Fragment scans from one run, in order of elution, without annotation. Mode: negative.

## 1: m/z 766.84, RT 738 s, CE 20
259.30 = 4
283.23 = 14
303.21 = 100
303.69 = 5
304.22 = 4
305.22 = 6
331.29 = 7
452.21 = 2
480.22 = 22

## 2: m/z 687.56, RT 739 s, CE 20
143.06 = 23
159.09 = 100
159.53 = 3
255.23 = 12
281.20 = 8
283.24 = 56
283.75 = 5
357.14 = 9
361.17 = 5
405.35 = 6
449.21 = 32
503.24 = 4
687.43 = 29
687.88 = 6

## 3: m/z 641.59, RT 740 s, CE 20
143.07 = 12
159.12 = 41
256.35 = 3
283.27 = 17
303.23 = 3
366.10 = 4
427.09 = 4
485.33 = 3
561.44 = 100
561.93 = 6
595.43 = 4
621.88 = 7
641.40 = 25
641.91 = 4

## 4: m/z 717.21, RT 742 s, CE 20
253.23 = 27
254.26 = 16
255.20 = 51
256.34 = 33
281.23 = 70
282.29 = 44
418.97 = 15
435.15 = 26
452.23 = 16
453.15 = 66
478.17 = 45
696.81 = 27
716.99 = 20
717.45 = 100

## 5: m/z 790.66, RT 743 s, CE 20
229.19 = 13
283.27 = 100
327.27 = 99
361.14 = 21
362.06 = 13
363.07 = 17
364.16 = 9
480.19 = 40
543.04 = 17
651.10 = 13
711.00 = 19
730.36 = 20
744.64 = 17
790.54 = 38

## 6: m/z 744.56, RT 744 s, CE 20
255.29 = 5
281.25 = 100
282.25 = 91
282.86 = 8
283.29 = 31
283.81 = 3
311.38 = 6
406.88 = 8
478.24 = 5
479.25 = 10
480.21 = 10
580.90 = 7
621.00 = 3
744.38 = 43

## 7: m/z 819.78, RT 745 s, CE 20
311.16 = 64
392.34 = 14
433.80 = 18
436.98 = 18
491.84 = 27
560.05 = 55
590.01 = 68
595.99 = 36
761.60 = 18
773.57 = 100
780.00 = 55
819.47 = 41
819.67 = 82
819.88 = 23

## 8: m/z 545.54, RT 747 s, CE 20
318.01 = 7
341.06 = 12
341.94 = 8
362.15 = 7
425.90 = 12
441.93 = 9
445.90 = 8
465.90 = 12
485.88 = 11
499.32 = 10
501.42 = 7
525.92 = 17
545.39 = 100
545.92 = 34

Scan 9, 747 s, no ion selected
537.74 = 7
583.63 = 6
641.77 = 67
702.85 = 15
717.60 = 42
729.06 = 35
744.86 = 71
760.57 = 6
767.05 = 100
774.97 = 17
784.82 = 9
791.78 = 48
829.87 = 21
880.18 = 6

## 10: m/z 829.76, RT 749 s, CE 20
217.09 = 13
281.26 = 5
283.25 = 11
285.11 = 7
301.15 = 100
305.24 = 21
306.23 = 13
337.27 = 4
338.30 = 4
465.17 = 8
506.27 = 4
621.49 = 5
769.44 = 6
829.60 = 13

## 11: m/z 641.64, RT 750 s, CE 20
283.28 = 78
303.95 = 20
337.33 = 22
357.25 = 20
377.92 = 32
381.10 = 23
406.95 = 29
434.03 = 22
439.90 = 23
561.56 = 29
581.85 = 23
595.51 = 78
641.48 = 100
641.91 = 71

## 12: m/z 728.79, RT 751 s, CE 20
281.22 = 100
282.24 = 31
283.27 = 16
337.39 = 12
383.33 = 28
403.20 = 20
445.15 = 9
446.24 = 13
462.26 = 25
463.23 = 54
464.23 = 97
464.87 = 11
682.44 = 18
728.40 = 51

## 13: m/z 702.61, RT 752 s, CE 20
255.24 = 62
256.20 = 30
281.30 = 55
282.24 = 66
283.23 = 40
403.24 = 16
419.17 = 15
436.22 = 18
437.21 = 39
438.27 = 36
446.20 = 26
463.21 = 14
464.25 = 100
702.42 = 81

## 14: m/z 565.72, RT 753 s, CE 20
283.22 = 29
301.95 = 6
361.94 = 59
381.91 = 13
421.94 = 5
505.96 = 8
519.43 = 11
525.99 = 6
565.53 = 100
565.89 = 5

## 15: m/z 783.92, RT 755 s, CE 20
172.11 = 67
309.25 = 45
425.06 = 46
460.01 = 34
490.93 = 41
559.90 = 44
579.93 = 54
683.89 = 42
703.92 = 43
723.90 = 42
737.58 = 48
743.90 = 43
783.53 = 92
783.85 = 100

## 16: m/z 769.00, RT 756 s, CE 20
303.23 = 12
305.25 = 100
306.23 = 41
307.26 = 11
308.30 = 9
341.04 = 8
460.90 = 8
481.19 = 10
484.89 = 8
504.78 = 9
604.89 = 10
642.89 = 12
748.91 = 10
768.99 = 8

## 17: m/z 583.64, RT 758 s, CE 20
315.10 = 12
347.94 = 11
359.98 = 16
370.10 = 11
379.95 = 10
463.90 = 14
483.94 = 12
503.98 = 13
507.49 = 11
520.88 = 8
523.94 = 17
537.44 = 100
583.40 = 81
583.95 = 57

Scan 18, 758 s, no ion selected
407.00 = 2
412.50 = 6
428.22 = 6
438.00 = 2
566.00 = 5
606.57 = 3
703.12 = 16
717.30 = 26
729.08 = 17
745.07 = 100
766.91 = 36
773.62 = 4
791.07 = 12
794.79 = 10

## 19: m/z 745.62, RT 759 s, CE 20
253.22 = 4
255.28 = 15
256.29 = 9
281.25 = 94
282.22 = 73
282.60 = 5
283.34 = 18
284.24 = 15
309.33 = 8
310.31 = 6
460.09 = 3
480.24 = 23
481.21 = 24
745.42 = 100

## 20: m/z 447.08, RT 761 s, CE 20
242.95 = 23
283.06 = 40
298.98 = 14
303.01 = 41
316.94 = 11
322.96 = 71
340.94 = 15
347.12 = 16
359.01 = 43
386.89 = 18
387.03 = 23
406.91 = 26
426.99 = 31
446.97 = 100

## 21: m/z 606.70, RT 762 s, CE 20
317.03 = 17
363.01 = 18
379.05 = 21
382.97 = 15
402.99 = 27
418.93 = 14
422.91 = 22
462.94 = 22
506.87 = 24
520.91 = 14
546.91 = 20
560.52 = 24
606.51 = 100
606.87 = 44

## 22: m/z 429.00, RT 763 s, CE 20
301.04 = 13
305.01 = 27
309.01 = 13
320.99 = 14
325.01 = 14
329.00 = 19
340.98 = 16
345.01 = 15
349.01 = 34
368.96 = 41
388.98 = 42
408.93 = 45
428.93 = 100
429.26 = 15

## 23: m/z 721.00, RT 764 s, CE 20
416.95 = 34
450.93 = 29
452.89 = 30
456.91 = 42
476.92 = 40
492.95 = 35
512.91 = 34
516.94 = 39
536.91 = 30
640.92 = 43
660.92 = 40
681.00 = 38
700.93 = 61
720.89 = 100

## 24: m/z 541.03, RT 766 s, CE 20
329.00 = 25
336.95 = 21
352.98 = 30
354.95 = 21
357.00 = 52
376.98 = 30
416.93 = 23
437.03 = 23
440.92 = 30
460.94 = 21
480.94 = 34
500.93 = 39
520.92 = 37
540.93 = 100

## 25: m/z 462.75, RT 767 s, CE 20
299.00 = 17
317.03 = 15
319.02 = 50
338.98 = 28
343.00 = 23
356.95 = 12
358.96 = 21
362.94 = 24
378.95 = 12
382.97 = 20
402.94 = 58
422.94 = 36
442.93 = 49
462.92 = 100

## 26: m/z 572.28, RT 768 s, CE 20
319.94 = 18
366.01 = 19
368.01 = 19
391.97 = 20
407.95 = 19
412.05 = 21
452.00 = 29
471.93 = 39
491.98 = 26
511.96 = 41
531.91 = 22
551.99 = 36
571.95 = 100
572.40 = 27

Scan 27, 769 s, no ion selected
405.82 = 8
424.25 = 4
434.83 = 8
702.76 = 2
718.94 = 19
728.88 = 9
744.88 = 100
767.09 = 28
775.13 = 4
794.09 = 15

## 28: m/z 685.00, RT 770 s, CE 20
396.97 = 26
400.96 = 25
420.93 = 25
440.94 = 37
460.99 = 37
480.94 = 27
500.95 = 51
520.97 = 33
584.94 = 30
604.93 = 46
624.90 = 39
644.90 = 52
664.88 = 56
684.93 = 100

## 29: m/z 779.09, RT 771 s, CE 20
255.21 = 82
255.51 = 13
256.24 = 39
331.24 = 24
333.19 = 18
359.21 = 15
382.96 = 19
412.94 = 19
464.15 = 26
480.25 = 46
481.27 = 23
525.00 = 14
719.40 = 100
719.71 = 19

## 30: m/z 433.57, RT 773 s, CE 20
149.04 = 56
309.96 = 33
329.98 = 89
353.00 = 67
374.16 = 44
393.86 = 61
413.92 = 100

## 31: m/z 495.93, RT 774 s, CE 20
308.02 = 17
331.97 = 22
352.00 = 20
364.14 = 16
367.98 = 16
372.00 = 20
375.94 = 18
395.98 = 23
407.95 = 16
415.95 = 17
435.98 = 31
455.93 = 33
475.97 = 42
495.92 = 100

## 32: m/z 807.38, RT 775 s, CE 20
255.26 = 16
256.20 = 9
257.21 = 12
282.25 = 12
359.26 = 8
360.26 = 17
361.30 = 19
362.32 = 18
481.18 = 10
508.26 = 8
509.22 = 9
558.85 = 9
602.89 = 9
747.40 = 100

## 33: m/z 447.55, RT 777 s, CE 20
235.08 = 24
317.06 = 23
317.97 = 22
324.00 = 21
344.15 = 26
347.95 = 25
359.01 = 23
367.93 = 23
387.97 = 29
401.09 = 27
407.88 = 28
427.93 = 62
447.22 = 41
447.95 = 100

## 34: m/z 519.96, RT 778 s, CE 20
322.01 = 18
327.98 = 16
335.98 = 33
356.02 = 41
375.99 = 19
395.96 = 21
419.91 = 34
431.99 = 18
439.89 = 21
459.95 = 28
474.20 = 19
479.96 = 18
499.97 = 31
519.93 = 100

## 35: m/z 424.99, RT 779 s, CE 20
109.02 = 8
280.97 = 10
300.99 = 16
317.00 = 11
318.96 = 12
321.02 = 9
325.02 = 10
336.96 = 11
340.98 = 14
344.98 = 18
364.97 = 42
384.95 = 30
404.94 = 41
424.92 = 100

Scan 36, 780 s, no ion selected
405.60 = 2
423.00 = 4
453.00 = 5
508.46 = 4
718.08 = 7
730.88 = 8
744.81 = 100
766.91 = 7
775.62 = 17
794.39 = 15
807.09 = 6
817.25 = 4
829.50 = 5
856.43 = 3

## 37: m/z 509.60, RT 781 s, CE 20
221.36 = 24
301.98 = 15
306.00 = 17
316.05 = 15
320.09 = 15
322.03 = 15
383.99 = 48
399.98 = 15
429.94 = 26
449.91 = 30
469.91 = 39
489.92 = 15
509.42 = 100
509.94 = 97

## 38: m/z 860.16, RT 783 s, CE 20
305.20 = 34
309.60 = 29
495.89 = 48
535.44 = 42
548.10 = 32
591.92 = 32
615.92 = 37
715.90 = 37
779.91 = 52
800.51 = 95
800.74 = 31
819.82 = 65
839.89 = 100
859.83 = 39

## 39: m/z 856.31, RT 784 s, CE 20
282.12 = 10
303.20 = 28
304.25 = 40
305.33 = 13
307.25 = 100
309.25 = 11
331.19 = 8
333.32 = 20
335.28 = 10
363.95 = 7
420.99 = 7
509.34 = 7
510.25 = 10
796.36 = 32

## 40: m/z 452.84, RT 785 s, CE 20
305.00 = 10
307.02 = 13
309.02 = 13
327.00 = 13
329.02 = 33
345.02 = 9
349.00 = 18
353.01 = 21
372.97 = 25
392.94 = 43
407.23 = 43
412.92 = 27
432.92 = 34
452.94 = 100

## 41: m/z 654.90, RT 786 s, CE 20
404.95 = 29
406.97 = 54
410.93 = 29
430.91 = 34
451.01 = 30
466.99 = 31
470.91 = 45
490.89 = 60
510.91 = 35
554.94 = 32
594.92 = 41
614.92 = 41
634.91 = 42
654.91 = 100

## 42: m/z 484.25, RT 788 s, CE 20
300.05 = 18
304.95 = 13
311.04 = 13
319.94 = 23
339.96 = 16
363.93 = 13
379.96 = 14
383.99 = 17
403.96 = 27
423.93 = 30
424.61 = 17
443.93 = 18
463.93 = 32
483.99 = 100

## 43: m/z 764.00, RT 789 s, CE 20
255.23 = 100
331.20 = 55
448.89 = 44
553.95 = 39
559.84 = 41
599.89 = 37
663.90 = 54
683.95 = 61
703.91 = 59
704.11 = 39
704.37 = 99
717.59 = 70
723.99 = 54
763.91 = 39

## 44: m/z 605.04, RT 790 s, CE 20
334.90 = 51
381.03 = 64
401.05 = 32
420.97 = 94
438.95 = 34
440.94 = 81
456.96 = 27
464.89 = 28
504.95 = 39
524.97 = 43
544.91 = 31
564.92 = 31
584.91 = 41
604.91 = 100

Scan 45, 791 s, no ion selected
420.18 = 5
430.60 = 6
446.11 = 3
584.50 = 7
689.00 = 8
718.09 = 30
730.60 = 7
744.98 = 100
767.73 = 13
778.94 = 16
794.54 = 8
806.86 = 10
906.00 = 4

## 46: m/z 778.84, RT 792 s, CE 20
255.25 = 100
256.24 = 7
331.26 = 4
462.23 = 3
464.36 = 2
480.25 = 55
718.42 = 91
719.39 = 11

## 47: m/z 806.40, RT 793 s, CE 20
255.27 = 15
257.28 = 80
282.17 = 13
283.27 = 50
482.32 = 41
507.22 = 11
508.29 = 7
746.37 = 100
746.55 = 9
746.88 = 13

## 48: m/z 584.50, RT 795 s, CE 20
337.03 = 34
361.01 = 35
381.00 = 68
401.00 = 57
418.96 = 38
420.95 = 42
440.92 = 73
460.95 = 45
464.91 = 41
484.94 = 54
504.90 = 59
524.92 = 68
544.91 = 74
564.89 = 100

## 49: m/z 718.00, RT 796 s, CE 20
255.22 = 100
255.65 = 9
282.25 = 3
283.23 = 10
338.02 = 6
410.98 = 6
417.98 = 3
457.93 = 5
480.25 = 19
480.99 = 3
485.95 = 6
597.92 = 11
717.90 = 22
718.40 = 24

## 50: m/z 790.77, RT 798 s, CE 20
281.21 = 74
283.20 = 84
436.94 = 89
440.91 = 71
480.22 = 74
506.95 = 97
520.89 = 87
546.90 = 74
586.92 = 82
611.00 = 97
646.87 = 82
730.41 = 100
744.44 = 66
790.85 = 100

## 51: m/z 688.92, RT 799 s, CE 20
357.05 = 23
396.96 = 22
400.99 = 22
424.94 = 33
444.93 = 35
464.90 = 37
484.90 = 35
504.96 = 35
524.93 = 38
589.01 = 27
608.95 = 32
648.88 = 33
668.94 = 45
688.87 = 100

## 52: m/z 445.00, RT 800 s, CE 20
301.02 = 36
316.96 = 9
320.97 = 22
324.99 = 11
338.98 = 9
340.99 = 11
345.02 = 16
357.02 = 20
361.06 = 14
364.98 = 41
385.00 = 37
404.93 = 36
425.00 = 26
444.94 = 100

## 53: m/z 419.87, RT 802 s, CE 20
300.01 = 10
311.99 = 10
315.99 = 12
318.00 = 7
320.01 = 13
328.00 = 17
331.96 = 9
335.98 = 7
340.00 = 15
356.02 = 9
359.99 = 45
379.94 = 30
399.96 = 30
419.98 = 100

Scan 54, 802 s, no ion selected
403.40 = 21
407.20 = 5
448.88 = 25
464.00 = 16
489.82 = 25
717.14 = 25
729.33 = 36
744.91 = 100
766.04 = 29
771.00 = 11
775.15 = 9
794.50 = 29
806.43 = 18
855.80 = 7

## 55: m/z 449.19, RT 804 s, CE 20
301.03 = 13
302.98 = 9
305.02 = 31
323.00 = 8
325.00 = 20
329.00 = 12
344.98 = 17
348.99 = 13
364.99 = 8
368.95 = 18
388.99 = 31
408.95 = 28
428.94 = 38
448.95 = 100

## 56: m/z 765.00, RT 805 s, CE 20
303.27 = 51
325.00 = 42
396.99 = 53
500.96 = 50
520.98 = 47
540.92 = 61
580.94 = 88
596.98 = 76
600.89 = 47
624.91 = 46
684.90 = 63
704.92 = 42
744.91 = 57
764.85 = 100

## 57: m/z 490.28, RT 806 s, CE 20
284.11 = 34
340.96 = 26
345.96 = 25
350.02 = 15
366.98 = 24
385.99 = 18
389.95 = 16
409.90 = 16
429.98 = 39
430.95 = 20
449.94 = 22
470.02 = 49
489.95 = 100
490.38 = 33

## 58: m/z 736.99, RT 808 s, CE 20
335.15 = 29
412.95 = 36
466.93 = 27
472.93 = 40
512.95 = 54
528.96 = 29
532.93 = 41
552.91 = 45
636.94 = 29
656.89 = 47
676.88 = 53
696.94 = 31
716.91 = 64
736.93 = 100

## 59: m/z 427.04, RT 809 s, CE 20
279.00 = 11
282.98 = 9
299.10 = 11
317.00 = 14
319.00 = 11
320.98 = 15
342.95 = 19
346.95 = 29
361.08 = 9
366.98 = 28
386.96 = 21
406.95 = 61
426.94 = 100
427.43 = 17

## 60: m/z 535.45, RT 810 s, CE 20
311.06 = 45
315.00 = 40
331.05 = 42
340.99 = 37
350.99 = 29
367.03 = 34
386.89 = 29
410.95 = 36
434.91 = 32
454.93 = 57
474.96 = 56
494.89 = 35
515.97 = 34
535.42 = 100

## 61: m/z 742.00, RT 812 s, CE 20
281.26 = 100
281.92 = 8
300.08 = 5
376.90 = 5
411.94 = 4
414.15 = 6
478.24 = 36
493.10 = 5
498.11 = 20
521.86 = 8
602.05 = 20
661.97 = 10
682.04 = 5
741.92 = 13

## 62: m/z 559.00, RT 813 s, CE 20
315.05 = 20
323.00 = 19
354.95 = 36
357.00 = 32
374.93 = 41
394.94 = 53
414.95 = 34
418.91 = 25
458.95 = 36
478.92 = 21
498.93 = 40
538.90 = 34
558.90 = 100
559.14 = 44

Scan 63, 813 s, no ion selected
403.20 = 22
430.33 = 27
480.00 = 9
490.33 = 31
664.18 = 44
718.50 = 22
744.61 = 100
766.00 = 44
772.00 = 53
795.18 = 44
807.14 = 36
832.58 = 36
858.82 = 22
885.00 = 38

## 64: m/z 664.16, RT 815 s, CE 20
339.34 = 26
351.05 = 20
408.96 = 18
459.92 = 28
476.92 = 35
523.92 = 22
543.95 = 28
583.92 = 42
603.93 = 38
618.47 = 23
623.89 = 38
643.96 = 39
663.89 = 100
664.46 = 46

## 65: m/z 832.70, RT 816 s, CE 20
281.22 = 36
283.27 = 12
297.65 = 3
308.28 = 2
309.26 = 100
309.64 = 3
310.37 = 2
490.29 = 3
506.17 = 3
508.26 = 35
535.05 = 3
609.10 = 3
772.45 = 60
832.85 = 4

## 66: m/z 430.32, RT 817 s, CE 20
266.08 = 50
329.91 = 29
344.93 = 42
345.89 = 12
347.07 = 25
369.98 = 100
410.20 = 62
410.98 = 25
430.25 = 79

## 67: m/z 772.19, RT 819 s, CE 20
281.23 = 72
283.26 = 23
309.29 = 100
311.25 = 14
337.27 = 5
339.07 = 8
442.09 = 7
462.24 = 21
508.21 = 26
552.12 = 8
588.01 = 5
607.99 = 13
651.90 = 9
772.42 = 53

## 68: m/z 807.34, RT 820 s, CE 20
255.28 = 14
255.50 = 10
256.25 = 45
281.20 = 10
283.28 = 11
284.19 = 5
508.25 = 16
509.30 = 25
516.91 = 7
545.01 = 6
578.03 = 8
602.85 = 8
746.38 = 10
747.45 = 100

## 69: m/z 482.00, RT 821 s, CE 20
297.99 = 11
316.06 = 11
318.01 = 15
338.01 = 22
342.00 = 10
358.05 = 18
377.99 = 11
381.99 = 22
394.06 = 12
401.98 = 21
421.96 = 33
441.95 = 28
461.95 = 33
481.96 = 100

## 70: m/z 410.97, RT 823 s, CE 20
247.00 = 6
266.99 = 5
301.10 = 6
304.05 = 12
307.00 = 22
311.01 = 9
322.97 = 13
327.00 = 9
330.98 = 27
349.12 = 6
350.94 = 33
370.99 = 19
390.96 = 49
410.92 = 100

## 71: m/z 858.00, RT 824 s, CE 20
309.28 = 16
335.32 = 3
797.53 = 100
798.52 = 21

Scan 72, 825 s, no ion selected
422.00 = 25
506.00 = 5
548.71 = 4
717.12 = 17
745.59 = 46
772.75 = 12
779.20 = 5
797.43 = 23
807.03 = 66
833.13 = 100

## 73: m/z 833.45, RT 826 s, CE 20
255.28 = 6
281.24 = 32
282.25 = 31
283.28 = 14
284.31 = 8
309.29 = 59
310.29 = 36
310.84 = 5
506.24 = 5
507.20 = 3
508.28 = 21
508.64 = 3
509.25 = 21
773.45 = 100

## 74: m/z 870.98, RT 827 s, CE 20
400.99 = 61
465.09 = 30
496.92 = 73
500.95 = 18
526.94 = 24
531.09 = 42
564.94 = 33
572.95 = 36
579.88 = 18
596.80 = 24
657.03 = 36
682.90 = 100
750.94 = 33
810.95 = 52

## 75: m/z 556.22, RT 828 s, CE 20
304.15 = 25
310.09 = 29
341.99 = 32
372.06 = 28
389.94 = 28
391.98 = 49
431.99 = 19
435.94 = 19
455.96 = 29
475.90 = 19
495.95 = 30
515.92 = 52
535.97 = 45
555.94 = 100

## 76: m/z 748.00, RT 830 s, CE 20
303.19 = 29
363.85 = 28
376.05 = 56
411.95 = 28
430.00 = 29
443.95 = 31
444.95 = 28
462.25 = 41
567.94 = 51
583.93 = 55
688.36 = 35
707.93 = 49
727.85 = 57
747.73 = 100

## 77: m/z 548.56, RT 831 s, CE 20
302.99 = 14
364.94 = 32
382.90 = 16
384.96 = 23
404.94 = 20
422.95 = 18
424.96 = 14
428.95 = 22
444.95 = 21
468.94 = 44
488.91 = 39
508.92 = 20
528.92 = 48
548.94 = 100

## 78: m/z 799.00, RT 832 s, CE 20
309.33 = 56
341.01 = 35
364.93 = 34
383.10 = 34
413.00 = 39
500.88 = 51
522.95 = 39
595.03 = 66
614.89 = 42
640.87 = 35
659.01 = 38
672.95 = 38
778.85 = 46
798.86 = 100

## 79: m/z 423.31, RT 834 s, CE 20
279.06 = 29
299.00 = 50
314.97 = 16
317.01 = 21
318.98 = 38
323.08 = 18
335.00 = 25
339.10 = 14
342.95 = 41
363.03 = 51
382.92 = 40
402.95 = 50
422.95 = 100
423.24 = 28

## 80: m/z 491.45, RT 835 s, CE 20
307.00 = 14
320.97 = 19
326.93 = 12
335.01 = 11
343.89 = 15
347.07 = 12
366.94 = 13
384.94 = 25
390.90 = 13
410.90 = 40
430.97 = 16
451.03 = 14
471.98 = 13
491.19 = 100

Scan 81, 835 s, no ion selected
493.31 = 27
617.21 = 35
746.38 = 61
773.17 = 82
807.00 = 100
832.92 = 53

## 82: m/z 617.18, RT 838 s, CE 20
326.93 = 56
332.99 = 33
389.12 = 22
390.90 = 100
429.86 = 22
432.88 = 11
444.81 = 22
449.00 = 67
452.99 = 94
496.92 = 33
576.92 = 11
617.07 = 28

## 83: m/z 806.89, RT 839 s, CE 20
255.23 = 79
256.21 = 19
282.21 = 5
283.23 = 30
437.35 = 4
462.17 = 5
480.39 = 15
490.25 = 5
502.91 = 5
508.22 = 36
626.93 = 5
746.41 = 100
747.55 = 4
806.98 = 12

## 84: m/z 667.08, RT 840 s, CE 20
314.95 = 12
362.90 = 14
366.98 = 33
371.15 = 11
398.95 = 17
418.97 = 14
422.92 = 14
426.88 = 19
451.15 = 28
474.97 = 17
506.92 = 14
546.86 = 11
646.91 = 25
666.90 = 100

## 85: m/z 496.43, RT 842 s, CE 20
303.14 = 66
313.04 = 46
328.98 = 45
333.04 = 35
352.96 = 56
392.99 = 43
396.95 = 43
415.92 = 32
416.97 = 46
436.91 = 69
456.98 = 42
476.02 = 31
476.93 = 100
496.37 = 65

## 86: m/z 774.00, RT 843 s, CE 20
255.32 = 42
310.32 = 50
312.27 = 53
392.08 = 40
464.24 = 72
468.99 = 58
486.00 = 100
501.89 = 62
519.98 = 48
549.94 = 50
589.89 = 58
673.99 = 72
773.86 = 63
774.35 = 87

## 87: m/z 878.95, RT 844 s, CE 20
281.24 = 51
309.28 = 61
309.52 = 30
362.93 = 26
374.95 = 36
500.90 = 21
526.90 = 21
549.04 = 19
560.93 = 30
672.84 = 29
674.95 = 24
772.43 = 100
774.86 = 22
878.98 = 30

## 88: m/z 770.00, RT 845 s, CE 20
281.24 = 78
307.85 = 29
309.30 = 56
480.03 = 41
545.94 = 27
565.95 = 60
583.89 = 29
585.94 = 31
609.95 = 34
645.92 = 32
689.93 = 56
709.88 = 100
749.86 = 52
769.92 = 81

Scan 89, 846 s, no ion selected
428.00 = 9
466.00 = 24
681.50 = 2
746.10 = 62
772.62 = 27
806.98 = 100

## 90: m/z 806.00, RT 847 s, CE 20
255.26 = 55
256.29 = 15
281.21 = 12
282.28 = 12
283.28 = 22
389.09 = 8
460.91 = 4
462.95 = 5
490.30 = 3
507.26 = 4
508.26 = 44
574.05 = 7
745.45 = 9
746.45 = 100

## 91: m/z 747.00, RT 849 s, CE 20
462.95 = 63
503.02 = 31
522.93 = 37
540.92 = 29
542.92 = 31
562.89 = 44
582.86 = 63
602.90 = 75
626.85 = 31
666.97 = 34
687.38 = 69
706.99 = 100
726.91 = 29
746.87 = 49

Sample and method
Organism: Mus musculus
Mass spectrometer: ABI Sciex 5500 QTrap
Preparation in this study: Lens homogenized in PBS, chloroform/methanol extraction with NaCl phase separation, dried organic phase reconstituted in chloroform/methanol; reversed-phase C18 LC, negative mode on ABI Sciex 5500 QTrap (EMS with IDA, precursor scans).
Run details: time: embryonic day 18.5; material: embryonic eye lens; genotype: Gpx4 knockout; method: precursor scan 283, negative mode, C18; sample source: Eye lens tissue
Study: Deficiency in glutathione peroxidase 4 (GPX4) results in abnormal lens development and newborn cataract
